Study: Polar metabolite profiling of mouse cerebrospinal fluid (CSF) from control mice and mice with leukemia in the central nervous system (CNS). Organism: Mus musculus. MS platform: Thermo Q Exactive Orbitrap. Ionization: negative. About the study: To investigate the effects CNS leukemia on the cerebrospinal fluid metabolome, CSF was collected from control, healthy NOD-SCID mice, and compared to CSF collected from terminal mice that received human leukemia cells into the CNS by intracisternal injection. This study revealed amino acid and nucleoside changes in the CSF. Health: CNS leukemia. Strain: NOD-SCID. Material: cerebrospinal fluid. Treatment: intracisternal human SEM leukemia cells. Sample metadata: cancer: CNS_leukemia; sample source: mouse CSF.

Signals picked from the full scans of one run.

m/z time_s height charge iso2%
426.937 1016 3.8e7 1 13
275.013 1016 3.1e7 1 4
306.985 1016 2.9e7 1 9
257.981 1016 1.8e7 - -
416.947 1016 1.3e7 1 11
458.909 1016 7.7e6 - -
166.957 1019 2.0e7 - -
94.981 1027 8.7e6 - -
394.965 1029 1.8e7 1 10
257.981 1029 7.4e6 - -
140.978 1032 8.1e6 - -
665.781 1033 9.5e6 - -
738.760 1038 7.1e6 - -
771.747 1038 6.5e6 - -
612.799 1039 4.0e7 - -
632.795 1039 8.3e6 - -
685.778 1039 7.8e6 - -
400.868 1040 1.5e8 1 -
334.896 1040 1.3e8 - -
268.924 1040 6.5e7 - -
440.861 1040 6.3e7 - -
367.882 1040 4.5e7 - -
824.729 1040 2.7e7 - -
930.693 1040 1.6e7 1 -
144.975 1040 1.5e7 - -
718.764 1040 1.5e7 1 -
559.816 1040 1.1e7 - -
312.914 1040 9.0e6 - -
162.960 1041 1.9e8 - -
122.968 1041 5.9e7 - -
100.986 1041 5.9e7 - -
347.886 1041 4.7e7 - -
184.968 1041 1.4e7 - -
206.950 1041 8.1e6 1 -
202.953 1041 7.3e6 - -
228.932 1045 1.8e8 - -
294.904 1045 1.1e8 1 -
188.939 1045 6.3e7 - -
506.832 1045 3.8e7 - -
546.824 1045 2.6e7 - -
